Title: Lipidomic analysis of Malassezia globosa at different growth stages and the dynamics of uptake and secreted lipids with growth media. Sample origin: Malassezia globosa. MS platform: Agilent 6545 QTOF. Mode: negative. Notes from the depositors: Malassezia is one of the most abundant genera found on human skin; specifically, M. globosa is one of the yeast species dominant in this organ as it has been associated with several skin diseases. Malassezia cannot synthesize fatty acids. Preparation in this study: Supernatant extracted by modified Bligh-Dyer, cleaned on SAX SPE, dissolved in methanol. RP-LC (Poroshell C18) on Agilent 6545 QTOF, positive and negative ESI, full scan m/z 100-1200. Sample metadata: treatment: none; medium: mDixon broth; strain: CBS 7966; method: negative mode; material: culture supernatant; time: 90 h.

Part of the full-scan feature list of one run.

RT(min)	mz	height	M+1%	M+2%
12.65	193.011	9.5e2	-	-
12.65	217.035	1.1e3	-	-
12.66	128.002	1.3e3	-	-
12.67	132.013	2.3e3	-	-
12.67	132.867	1.8e3	-	-
12.69	247.025	1.3e3	-	-
12.69	339.328	1.0e3	-	-
12.72	190.019	1.3e3	-	-
12.73	132.923	2.0e3	-	-
12.74	234.027	1.3e3	-	-
12.74	159.021	1.0e3	-	-
12.74	701.538	1.0e3	-	-
12.75	119.026	9.5e2	-	-
12.75	201.022	2.3e3	-	-
12.75	460.314	1.0e3	-	-
12.75	220.028	9.2e2	-	-
12.76	517.322	1.2e3	-	-
12.76	485.320	1.1e3	-	-
12.77	116.025	1.1e3	-	-
12.79	177.016	1.5e3	-	-
12.79	529.322	1.1e3	-	-
12.79	136.862	1.0e3	-	-
12.81	173.027	9.7e2	-	-
12.82	219.029	1.4e3	-	-
12.82	176.005	1.0e3	-	-
12.83	103.002	2.1e3	-	-
12.84	109.041	1.1e3	-	-
12.86	176.020	1.2e3	-	-
12.87	501.304	9.4e2	-	-
12.88	221.025	1.1e3	-	-
12.91	105.017	1.5e3	-	-
12.91	201.056	1.1e3	-	-
12.91	125.899	1.0e3	-	-
12.94	262.038	9.7e2	-	-
12.94	246.065	9.2e2	-	-
12.94	177.001	1.3e3	-	-
12.97	189.023	1.0e3	-	-
12.97	255.233	9.1e2	-	-
12.97	231.012	1.2e3	-	-
12.98	160.009	1.2e3	-	-
12.99	176.006	1.1e3	-	-
13.00	247.024	1.8e3	-	-
13.01	158.037	1.0e3	-	-
13.02	170.832	1.5e3	-	-
13.04	629.517	1.3e3	-	-
13.06	104.997	1.8e3	-	-
13.08	168.836	1.1e3	-	-
13.08	116.929	1.1e3	-	-
13.09	245.029	1.3e3	-	-
13.15	247.024	1.2e3	-	-
13.16	220.028	1.1e3	-	-
13.16	255.233	9.3e2	-	-
13.17	274.022	9.5e2	-	-
13.18	172.830	1.3e3	-	-
13.18	532.320	1.1e3	-	-
13.19	473.312	1.2e3	-	-
13.22	202.999	9.2e2	-	-
13.23	339.328	9.1e2	-	-
13.24	1007.227	1.7e3	55	-
13.25	473.402	2.3e3	-	-
13.25	1035.238	9.7e2	-	-
13.26	1005.227	2.0e3	96	-
13.26	219.049	1.3e3	-	-
13.26	1004.231	1.0e3	-	-
13.26	218.929	1.7e3	-	-
13.26	173.028	9.5e2	-	-
13.26	202.001	9.1e2	-	-
13.28	102.005	1.0e3	-	-
13.28	247.026	9.4e2	-	-
13.30	142.925	9.1e2	-	-
13.31	248.024	2.0e3	-	-
13.32	959.239	1.6e3	86	73
13.33	958.244	9.5e2	-	-
13.33	186.956	9.3e2	-	-
13.34	129.021	2.4e3	-	-
13.35	233.031	9.8e2	-	-
13.35	1036.995	9.4e2	-	-
13.35	1095.240	1.0e3	-	-
13.35	176.006	9.1e2	-	-
13.36	105.017	2.0e3	-	-
13.36	165.041	1.5e3	-	-
13.36	136.862	1.3e3	-	-
13.36	175.874	1.0e3	-	-
13.36	134.895	1.1e3	-	-
13.37	190.019	1.5e3	-	-
13.37	129.002	1.1e3	-	-
13.37	239.060	1.0e3	-	-
13.37	189.022	9.5e2	-	-
13.38	1093.245	9.0e2	-	-
13.38	220.028	1.2e3	-	-
13.39	206.014	1.3e3	-	-
13.40	119.025	9.3e2	-	-
13.41	218.032	1.7e3	-	-
13.42	128.998	1.0e3	-	-
13.46	265.148	9.8e2	-	-
13.47	109.041	9.9e2	-	-
13.47	175.019	1.5e3	-	-
13.48	559.330	1.2e3	-	-
13.50	231.011	1.1e3	-	-
13.52	104.001	1.1e3	-	-
